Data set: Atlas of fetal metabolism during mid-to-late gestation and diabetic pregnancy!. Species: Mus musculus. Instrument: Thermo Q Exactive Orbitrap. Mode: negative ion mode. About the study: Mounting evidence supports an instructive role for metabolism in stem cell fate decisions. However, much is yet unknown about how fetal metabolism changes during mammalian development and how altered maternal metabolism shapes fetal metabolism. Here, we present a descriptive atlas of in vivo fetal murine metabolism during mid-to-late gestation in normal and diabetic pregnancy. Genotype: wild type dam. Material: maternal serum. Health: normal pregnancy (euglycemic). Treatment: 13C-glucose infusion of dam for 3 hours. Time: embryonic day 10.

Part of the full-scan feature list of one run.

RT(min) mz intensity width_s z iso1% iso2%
7.37 116.0327 5.5e5 30 - - -
7.37 433.1306 5.4e5 18 - - -
7.37 87.0071 5.3e5 36 - - -
7.37 123.9868 5.2e5 12 - - -
7.37 438.1472 5.1e5 21 1 24 -
7.37 505.1036 5.0e5 15 1 13 15
7.37 371.1578 4.7e5 27 - - -
7.37 91.0488 4.6e5 15 - - -
7.37 434.1342 4.5e5 18 - - -
7.37 145.0401 4.3e5 39 - - -
7.37 376.1333 3.9e5 33 1 26 -
7.37 117.0361 3.3e5 27 - - -
7.37 630.1180 3.1e5 15 - - -
7.37 435.1375 3.0e5 18 - - -
7.37 123.9959 2.6e5 21 - - -
7.37 103.9973 2.1e5 51 - - -
7.37 73.0279 1.8e5 33 - - -
7.37 112.0499 1.7e5 41 - - -
7.37 187.0707 1.5e5 21 - - -
7.37 89.0317 1.3e5 33 - - -
7.37 370.1543 1.2e5 23 - - -
7.37 298.1127 1.1e5 45 - - -
7.37 437.1435 1.1e5 12 - - -
7.37 88.0105 1.0e5 30 - - -
7.37 182.9905 1.0e5 18 - - -
7.37 183.0283 1.0e5 52 - - -
7.37 182.9539 9.4e4 33 - - -
7.37 97.0189 9.3e4 21 - - -
7.37 304.1246 8.6e4 18 - - -
7.37 152.0540 8.1e4 15 - - -
7.37 299.0966 8.1e4 27 - - -
7.37 206.0087 7.2e4 12 - - -
7.37 153.0152 6.0e4 21 - - -
7.41 144.0366 5.6e5 27 - - -
7.41 72.0156 5.5e5 33 - - -
7.41 136.0501 4.8e5 30 - - -
7.41 121.0401 4.5e5 27 - - -
7.41 183.0680 4.4e5 30 - - -
7.41 228.0799 4.4e5 23 - - -
7.41 122.0434 3.9e5 30 - - -
7.41 368.1476 3.1e5 27 1 33 -
7.41 132.0365 2.8e5 30 - - -
7.41 90.0172 2.5e5 33 - - -
7.41 150.0471 1.9e5 30 - - -
7.41 353.0944 1.8e5 18 - - -
7.41 83.0122 1.8e5 36 - - -
7.41 166.0606 1.7e5 27 - - -
7.41 133.0399 1.7e5 27 - - -
7.41 755.1319 1.6e5 15 - - -
7.41 436.1405 1.5e5 15 - - -
7.41 374.0346 1.2e5 15 - - -
7.41 165.0572 1.1e5 30 - - -
7.41 134.0434 1.0e5 27 - - -
7.41 308.0718 9.0e4 18 - - -
7.41 294.0275 8.9e4 21 - - -
7.41 652.0989 8.6e4 12 - - -
7.41 126.0393 7.3e4 12 - - -
7.41 97.0278 7.1e4 24 - - -
7.41 135.0281 6.7e4 24 - - -
7.41 87.0256 6.3e4 24 - - -
7.47 125.0027 5.4e5 24 - - -
7.47 124.0181 5.1e5 21 - - -
7.47 346.0540 4.8e5 18 - - -
7.47 163.0506 4.7e5 33 - - -
7.47 363.1312 4.6e5 27 - - -
7.47 95.0122 4.5e5 30 - - -
7.47 164.0539 3.9e5 30 - - -
7.47 73.0189 3.8e5 30 - - -
7.47 124.0239 3.4e5 18 - - -
7.47 124.0132 3.1e5 21 - - -
7.47 372.1186 2.7e5 33 - - -
7.47 222.0607 2.5e5 30 - - -
7.47 624.0627 2.2e5 15 - - -
7.47 86.0312 1.6e5 30 - - -
7.47 151.0505 1.5e5 27 - - -
7.47 89.0411 1.5e5 36 - - -
7.47 72.9915 1.2e5 36 - - -
7.47 89.0010 1.2e5 12 - - -
7.47 178.9921 1.2e5 15 - - -
7.47 87.0346 1.0e5 23 - - -
7.47 501.0447 1.0e5 12 - - -
7.47 396.0165 9.4e4 21 - - -
7.47 223.0633 8.9e4 30 - - -
7.47 187.0786 8.1e4 23 - - -
7.47 92.0233 6.5e4 21 - - -
7.47 101.0118 6.4e4 21 - - -
7.47 304.1315 6.3e4 21 - - -
7.47 119.0193 4.5e4 15 - - -
7.52 270.0754 5.3e5 18 1 27 -
7.52 202.0706 3.4e5 15 - - -
7.52 145.0541 3.0e5 18 - - -
7.52 145.0149 2.4e5 12 - - -
7.52 89.0136 1.9e5 15 - - -
7.52 521.0305 1.8e5 18 - - -
7.52 145.0651 1.7e5 18 - - -
7.52 145.0523 1.3e5 12 - - -
7.52 378.1480 1.2e5 27 - - -
7.52 304.0105 1.1e5 21 - - -
7.52 141.0152 9.0e4 30 - - -
7.52 494.1245 7.9e4 15 - - -
7.52 113.0098 6.8e4 21 - - -
7.52 106.9791 6.6e4 18 - - -
7.52 546.1691 5.7e4 15 - - -
7.56 193.0339 5.4e5 18 1 18 -
7.56 553.1862 4.1e5 27 1 51 -
7.56 335.0936 3.3e5 33 - - -
7.56 317.1282 3.2e5 12 - - -
7.56 334.1538 2.7e5 15 - - -
7.56 547.1658 2.5e5 27 - - -
7.56 173.0439 2.5e5 21 - - -
7.56 113.0339 2.4e5 15 - - -
7.56 188.1024 2.4e5 18 - - -
7.56 128.0529 2.4e5 18 - - -
7.56 548.1693 2.1e5 30 - - -
7.56 191.0546 2.1e5 21 - - -
7.56 242.0504 2.0e5 18 - - -
7.56 549.1729 2.0e5 27 - - -
7.56 361.0907 1.9e5 12 - - -
7.56 129.0564 1.9e5 15 - - -
7.56 550.1760 1.7e5 30 - - -
7.56 492.1175 1.7e5 27 - - -
7.56 555.1925 1.6e5 30 - - -
7.56 382.0464 1.6e5 27 - - -
7.56 498.1378 1.5e5 30 - - -
7.56 314.1165 1.5e5 12 - - -
7.56 129.0370 1.4e5 21 - - -
7.56 167.0421 1.4e5 12 - - -
7.56 551.1791 1.3e5 27 - - -
7.56 178.0333 1.2e5 15 - - -
7.56 182.9360 1.2e5 41 - - -
7.56 125.0338 1.1e5 18 - - -
7.56 552.1854 1.1e5 27 - - -
7.56 130.0404 1.1e5 18 - - -
7.56 99.0071 9.1e4 43 - - -
7.56 417.1859 8.5e4 24 - - -
7.56 557.1997 7.6e4 21 - - -
7.56 248.0704 7.2e4 15 - - -
7.56 495.1274 7.1e4 21 - - -
7.56 189.0389 6.0e4 18 - - -
7.61 267.0903 5.4e5 12 - - -
7.61 236.0761 5.4e5 15 - - -
7.61 385.1041 3.5e5 12 - - -
7.61 145.0780 3.5e5 12 - - -
7.61 293.0978 3.5e5 15 - - -
7.61 382.1022 3.5e5 12 - - -
7.61 175.0708 3.4e5 12 - - -
7.61 268.0937 3.1e5 12 - - -
7.61 269.0970 2.7e5 12 - - -
7.61 312.1115 2.6e5 12 - - -
7.61 147.0281 2.6e5 36 - - -
7.61 391.1008 2.5e5 12 - - -
7.61 242.0963 2.4e5 15 - - -
7.61 312.0933 2.2e5 21 - - -
7.61 365.1187 2.1e5 12 - - -
7.61 123.9936 2.0e5 21 - - -
7.61 237.0797 1.9e5 15 - - -
7.61 559.2059 1.6e5 27 - - -
7.61 249.0537 1.5e5 12 - - -
7.61 253.0552 1.5e5 21 - - -
7.61 173.0075 1.5e5 33 - - -
7.61 209.0286 1.4e5 63 - - -
7.61 238.0828 1.2e5 12 - - -
7.61 388.1229 1.2e5 15 - - -
7.61 171.0178 1.2e5 12 - - -
7.61 145.0490 1.1e5 41 - - -
7.61 183.0281 1.0e5 18 - - -
7.61 297.9711 7.7e4 21 - - -
7.61 336.1396 7.3e4 12 - - -
7.61 140.0701 6.2e4 21 - - -
7.67 217.0816 2.9e5 12 - - -
7.67 286.1108 1.9e5 18 - - -
7.67 299.1176 1.6e5 12 - - -
7.67 343.0442 1.5e5 12 - - -
7.67 144.0047 1.5e5 39 - - -
7.67 371.0812 1.3e5 18 - - -
7.67 294.1011 1.2e5 12 - - -
7.67 267.0710 1.1e5 15 - - -
7.67 199.0361 9.4e4 12 - - -
7.67 182.9710 8.9e4 12 - - -
7.72 475.0970 5.4e5 11 - - -
7.72 294.0745 4.3e5 21 - - -
7.72 444.1698 1.9e5 12 - - -
7.72 290.0618 1.6e5 15 - - -
7.72 80.9636 5.8e4 15 - - -
7.76 454.0427 4.8e5 14 - - -
7.76 512.1009 4.6e5 14 - - -
7.76 545.1020 3.9e5 11 - - -
7.76 581.1584 2.0e5 11 - - -
7.76 225.0979 1.3e5 15 - - -
7.76 152.0337 6.5e4 152 - - -
7.81 164.0380 4.1e5 18 - - -
7.81 291.0140 3.5e5 14 - - -
7.81 130.9993 3.5e5 14 - - -
7.81 344.0037 1.6e5 17 - - -
7.81 505.0381 1.3e5 14 - - -
7.81 540.1155 1.1e5 23 - - -
7.86 164.0157 5.3e5 18 - - -
7.86 163.9811 5.3e5 14 - - -
7.86 329.0609 4.8e5 15 - - -
7.86 168.0047 4.8e5 15 - - -
